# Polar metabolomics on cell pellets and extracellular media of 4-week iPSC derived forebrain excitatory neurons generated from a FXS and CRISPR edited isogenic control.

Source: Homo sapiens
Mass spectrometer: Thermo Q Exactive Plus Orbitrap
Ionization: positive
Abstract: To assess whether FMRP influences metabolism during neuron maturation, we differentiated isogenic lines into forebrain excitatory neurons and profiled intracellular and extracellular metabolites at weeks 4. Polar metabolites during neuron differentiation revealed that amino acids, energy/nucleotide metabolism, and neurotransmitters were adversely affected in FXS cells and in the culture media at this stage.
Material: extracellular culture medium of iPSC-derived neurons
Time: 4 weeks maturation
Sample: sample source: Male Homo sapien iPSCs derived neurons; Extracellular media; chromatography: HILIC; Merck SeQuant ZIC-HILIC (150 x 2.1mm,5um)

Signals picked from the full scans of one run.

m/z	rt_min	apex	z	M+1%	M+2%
171.113	6.34	3.2e6	-	-	-
111.092	6.34	2.0e6	1	8	-
118.092	6.34	1.3e6	-	-	-
232.118	6.34	1.1e6	-	-	-
139.123	6.34	9.0e5	-	-	-
73.077	6.34	8.4e5	-	-	-
127.050	6.34	8.2e5	-	-	-
72.079	6.34	6.5e5	-	-	-
107.061	6.34	5.5e5	-	-	-
156.077	6.36	1.0e6	-	-	-
339.195	6.36	6.8e5	-	-	-
118.087	6.38	2.9e8	1	6	-
72.081	6.38	1.4e8	1	5	-
159.113	6.38	3.4e6	1	10	-
119.084	6.38	1.2e6	-	-	-
129.103	6.38	8.9e5	-	-	-
72.081	6.41	1.4e8	1	5	-
162.050	6.41	1.7e6	1	6	-
80.050	6.41	9.0e5	-	-	-
123.103	6.41	7.3e5	-	-	-
73.078	6.41	5.5e5	-	-	-
298.161	6.41	5.4e5	1	19	-
222.116	6.43	7.0e6	1	12	-
96.081	6.43	1.1e6	-	-	-
70.066	6.43	1.1e6	-	-	-
116.071	6.46	5.5e7	-	-	-
119.084	6.46	9.7e5	-	-	-
113.108	6.48	3.0e6	-	-	-
308.134	6.50	1.6e6	1	14	-
342.118	6.50	5.4e5	-	-	-
116.086	6.55	9.4e5	-	-	-
117.068	6.57	3.7e6	-	-	-
182.092	6.60	7.9e5	-	-	-
297.080	6.60	6.6e5	-	-	-
116.071	6.62	1.3e9	1	0	-
117.074	6.62	7.8e7	1	7	1
72.081	6.62	7.7e6	-	-	-
71.069	6.62	5.4e6	-	-	-
368.167	6.62	4.6e6	1	28	12
160.035	6.62	3.5e6	1	7	-
86.097	6.62	3.4e6	-	-	-
138.053	6.62	1.9e6	-	-	-
244.098	6.62	1.2e6	-	-	-
384.144	6.62	9.6e5	-	-	-
390.149	6.62	9.0e5	1	26	-
192.576	6.62	7.6e5	-	-	-
70.066	6.65	7.9e7	1	0	-
157.097	6.65	6.9e6	1	7	-
121.088	6.65	2.0e6	-	-	-
310.107	6.65	1.5e6	-	-	-
116.075	6.67	9.9e6	1	4	58
337.179	6.67	2.0e6	1	17	-
116.084	6.67	1.5e6	-	-	-
98.060	6.67	8.9e5	-	-	-
294.130	6.67	6.5e5	-	-	-
116.061	6.69	1.5e6	-	-	-
70.066	6.72	5.3e7	-	-	-
234.077	6.72	5.1e6	1	9	-
182.081	6.74	1.4e7	1	10	-
136.076	6.74	4.2e6	1	12	-
250.051	6.74	2.7e6	-	-	-
123.044	6.74	1.5e6	-	-	-
116.081	6.74	1.4e6	-	-	-
119.049	6.74	8.7e5	-	-	-
147.044	6.76	8.4e5	-	-	-
91.055	6.76	5.2e5	-	-	-
165.055	6.79	3.7e6	1	9	-
226.045	6.79	1.6e6	-	-	-
118.087	6.84	5.2e6	-	-	-
117.068	6.84	6.8e5	-	-	-
74.097	6.86	7.3e6	-	-	-
72.081	6.86	4.3e6	-	-	-
111.092	6.86	1.6e6	-	-	-
130.159	6.86	1.6e6	-	-	-
163.116	6.93	1.1e6	-	-	-
122.081	6.96	4.6e6	1	6	2
90.092	6.98	8.8e5	-	-	-
104.071	7.00	1.1e6	1	7	-
147.113	7.00	1.1e6	1	10	-
88.076	7.03	4.5e6	-	-	-
113.108	7.03	3.4e6	-	-	-
171.149	7.03	3.2e6	-	-	-
131.118	7.03	2.0e6	-	-	-
130.159	7.03	1.9e6	-	-	-
128.954	7.03	1.3e6	-	-	-
115.123	7.03	1.2e6	-	-	-
73.077	7.03	1.1e6	-	-	-
206.104	7.03	1.1e6	1	12	-
97.076	7.03	9.6e5	-	-	-
123.041	7.03	8.9e5	1	6	-
83.061	7.03	7.4e5	-	-	-
74.061	7.03	6.8e5	-	-	-
164.067	7.03	6.0e5	1	8	-
162.113	7.05	9.0e7	1	8	-
218.102	7.05	6.0e5	1	15	-
146.165	7.05	5.1e5	-	-	-
74.097	7.07	7.9e6	-	-	-
100.113	7.07	9.6e5	-	-	-
111.092	7.15	1.9e6	-	-	-
122.082	7.15	1.3e6	-	-	-
